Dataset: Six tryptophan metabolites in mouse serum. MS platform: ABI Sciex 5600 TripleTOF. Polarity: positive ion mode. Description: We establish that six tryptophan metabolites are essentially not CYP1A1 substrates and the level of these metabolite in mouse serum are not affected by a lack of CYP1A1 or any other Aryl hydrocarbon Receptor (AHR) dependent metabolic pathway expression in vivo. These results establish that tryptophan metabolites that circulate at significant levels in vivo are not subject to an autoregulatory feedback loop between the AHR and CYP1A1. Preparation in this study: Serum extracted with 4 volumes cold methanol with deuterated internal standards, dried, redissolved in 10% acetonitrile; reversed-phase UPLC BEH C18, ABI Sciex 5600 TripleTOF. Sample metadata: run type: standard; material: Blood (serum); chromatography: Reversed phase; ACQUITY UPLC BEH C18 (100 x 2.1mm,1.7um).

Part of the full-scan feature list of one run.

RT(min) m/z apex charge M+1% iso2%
16.32 800.5808 4.3e3 - - -
16.32 634.4093 3.5e3 - - -
16.32 872.5690 3.3e3 - - -
16.32 805.0517 3.3e3 - - -
16.32 811.5885 2.5e3 - - -
16.32 836.5435 2.4e3 - - -
16.32 801.5945 2.4e3 - - -
16.32 807.6468 2.3e3 - - -
16.32 583.3543 1.8e3 - - -
16.36 807.5736 9.5e5 - - -
16.36 422.7620 8.4e3 - - -
16.36 766.5490 5.2e3 - - -
16.36 835.0340 4.9e3 - - -
16.36 734.5627 3.0e3 - - -
16.36 430.7535 2.7e3 - - -
16.36 758.6514 2.5e3 - - -
16.36 842.5237 2.3e3 - - -
16.36 650.4387 2.1e3 - - -
16.36 838.5508 2.0e3 - - -
16.36 836.5339 1.9e3 - - -
16.36 815.5642 1.9e3 - - -
16.39 804.0074 8.3e3 - - -
16.39 719.5703 4.0e3 1 35 -
16.39 773.5515 3.5e3 - - -
16.39 824.5840 2.8e3 - - -
16.39 744.4796 2.5e3 - - -
16.39 813.5555 2.3e3 - - -
16.39 808.5121 2.1e3 - - -
16.39 869.5415 2.0e3 - - -
16.39 846.5826 1.7e3 - - -
16.39 879.5520 1.7e3 - - -
16.43 184.0733 3.9e3 - - -
16.43 817.5663 3.7e3 - - -
16.43 850.5848 3.7e3 1 50 -
16.43 846.5417 3.1e3 - - -
16.43 764.5324 2.8e3 - - -
16.43 816.5684 2.4e3 - - -
16.43 822.6008 2.3e3 - - -
16.43 648.4191 1.8e3 - - -
16.47 757.5580 1.2e4 - - -
16.47 794.5697 5.1e3 1 31 -
16.47 854.5693 4.9e3 - - -
16.47 807.0448 3.8e3 - - -
16.47 928.4804 2.3e3 - - -
16.47 124.9639 1.8e3 - - -
16.47 387.1654 1.7e3 - - -
16.51 812.5366 5.8e3 - - -
16.51 890.5421 4.0e3 - - -
16.51 767.5452 3.5e3 - - -
16.51 835.5372 3.4e3 2 81 -
16.51 771.5667 3.0e3 - - -
16.51 849.5658 2.9e3 - - -
16.51 847.5504 2.9e3 - - -
16.51 826.0491 2.7e3 - - -
16.51 760.0321 2.2e3 - - -
16.51 766.5255 2.1e3 - - -
16.55 848.5379 3.4e3 - - -
16.55 818.0509 3.2e3 - - -
16.55 784.0145 2.6e3 2 84 -
16.55 650.4333 1.9e3 - - -
16.55 908.4901 1.9e3 - - -
16.55 833.5281 1.6e3 - - -
16.59 811.0304 5.6e3 1 58 -
16.59 907.5771 2.9e3 - - -
16.59 847.6090 2.0e3 - - -
16.59 742.5394 1.9e3 - - -
16.59 678.4703 1.7e3 - - -
16.63 803.9942 7.7e3 - - -
16.63 432.7486 3.7e3 - - -
16.63 813.5417 3.2e3 - - -
16.63 826.0374 2.5e3 - - -
16.63 930.5773 2.4e3 - - -
16.67 835.5971 3.4e3 - - -
16.67 817.5568 3.1e3 2 85 -
16.67 821.5852 3.1e3 - - -
16.67 312.3265 2.2e3 - - -
16.67 807.0627 2.2e3 - - -
16.67 874.5336 1.8e3 - - -
16.67 742.5759 1.6e3 - - -
16.71 772.5493 5.3e3 - - -
16.71 880.4758 2.0e3 - - -
16.71 811.5714 1.9e3 - - -
16.71 820.5496 1.6e3 - - -
16.75 826.5468 3.6e3 - - -
16.75 823.5487 3.1e3 - - -
16.75 389.2665 2.3e3 - - -
16.75 878.5453 2.2e3 - - -
16.75 779.5617 1.9e3 - - -
16.75 806.0558 1.7e3 - - -
16.75 583.3461 1.6e3 - - -
16.79 832.5849 4.3e4 - - -
16.79 805.0050 3.7e3 - - -
16.79 795.5563 3.3e3 - - -
16.79 803.5442 3.2e3 - - -
16.79 814.5511 2.6e3 - - -
16.79 829.0522 2.3e3 - - -
16.79 789.5491 1.9e3 - - -
16.83 810.5264 4.6e3 - - -
16.83 834.5264 3.3e3 - - -
16.83 826.5856 2.5e3 - - -
16.83 823.6014 2.3e3 - - -
16.83 813.0326 2.0e3 - - -
16.83 899.5056 1.8e3 - - -
16.87 810.5329 5.8e3 - - -
16.87 811.5265 5.5e3 - - -
16.87 821.5264 3.7e3 - - -
16.87 856.5722 2.8e3 - - -
16.87 311.2943 2.7e3 - - -
16.87 908.5052 2.1e3 - - -
16.87 650.4510 2.1e3 - - -
16.87 818.5390 1.7e3 - - -
16.91 834.5929 8.9e3 - - -
16.91 399.3080 3.8e3 - - -
16.91 870.5435 3.0e3 - - -
16.91 821.5433 2.3e3 - - -
16.91 848.5316 1.8e3 - - -
16.91 445.3696 1.8e3 - - -
16.91 852.5339 1.7e3 - - -
16.95 438.3792 5.1e3 - - -
16.95 482.4038 4.2e3 1 46 -
16.95 819.6034 3.9e3 - - -
16.95 431.7450 3.8e3 - - -
16.95 816.5777 3.5e3 - - -
16.95 801.5419 3.4e3 2 128 -
16.95 394.3537 3.2e3 - - -
16.95 849.5543 2.9e3 - - -
16.95 487.3612 2.5e3 - - -
16.95 504.3439 2.1e3 - - -
16.99 793.5899 5.5e3 - - -
16.99 443.3340 5.4e3 - - -
16.99 846.5488 3.7e3 1 82 -
16.99 787.0333 3.7e3 1 56 -
16.99 479.3359 3.6e3 - - -
16.99 758.4725 2.9e3 - - -
16.99 744.4763 2.1e3 - - -
16.99 902.5340 1.9e3 - - -
16.99 496.3387 1.9e3 - - -
16.99 844.5356 1.8e3 - - -
16.99 806.6467 1.8e3 - - -
16.99 862.4819 1.7e3 - - -
16.99 845.5300 1.7e3 - - -
17.03 833.5884 2.3e4 - - -
17.03 793.5543 4.6e3 2 114 -
17.07 797.5365 5.5e3 - - -
17.07 804.0288 5.4e3 - - -
17.07 881.4857 2.4e3 - - -
17.07 397.3843 2.3e3 - - -
17.07 423.7696 1.9e3 - - -
17.07 775.5770 1.8e3 - - -
17.11 822.5618 7.5e3 - - -
17.11 759.6304 6.2e3 - - -
17.11 794.5618 5.6e3 - - -
17.11 854.5599 4.2e3 - - -
17.11 766.5334 3.9e3 - - -
17.11 799.5368 3.9e3 - - -
17.11 817.5682 2.7e3 - - -
17.11 406.2472 2.5e3 - - -
17.11 400.3078 2.2e3 - - -
17.11 805.0578 2.2e3 - - -
17.11 806.6708 2.0e3 - - -
17.11 480.3420 1.7e3 - - -
17.11 820.5321 1.6e3 - - -
17.15 788.5291 5.0e3 - - -
17.15 848.5477 3.8e3 - - -
17.15 447.3874 1.9e3 - - -
17.19 706.5330 3.6e3 1 38 -
17.19 778.0718 1.7e3 - - -
17.19 783.0592 1.6e3 - - -
17.23 430.7492 2.3e3 - - -
17.27 831.5714 7.5e3 - - -
17.27 797.5229 3.8e3 - - -
17.27 787.6022 3.3e3 - - -
17.27 423.2591 2.0e3 - - -
17.27 800.5340 2.0e3 - - -
17.31 798.5320 4.7e3 - - -
17.31 796.5537 3.4e3 - - -
17.31 776.5731 2.6e3 - - -
17.34 853.5593 3.4e3 - - -
17.34 406.7444 2.6e3 - - -
17.34 410.2569 2.0e3 - - -
17.34 870.5511 1.9e3 - - -
17.34 823.0253 1.7e3 - - -
17.34 825.5848 1.6e3 - - -
17.38 860.4972 4.8e3 - - -
17.38 823.5470 4.1e3 - - -
17.38 797.5517 3.8e3 - - -
17.38 826.6064 1.7e3 - - -
17.42 479.3331 5.4e3 - - -
17.42 793.5881 5.3e3 - - -
17.42 766.5825 2.7e3 - - -
17.42 849.5448 1.9e3 - - -
17.46 802.5378 1.0e4 - - -
17.46 757.6161 3.7e3 - - -
17.46 742.5620 2.2e3 - - -
17.46 391.7711 2.2e3 - - -
17.50 767.5764 3.5e3 - - -
17.50 791.5786 3.0e3 - - -
17.50 406.2488 2.4e3 - - -
17.50 759.4200 1.9e3 - - -
17.54 769.5574 9.7e3 2 77 -
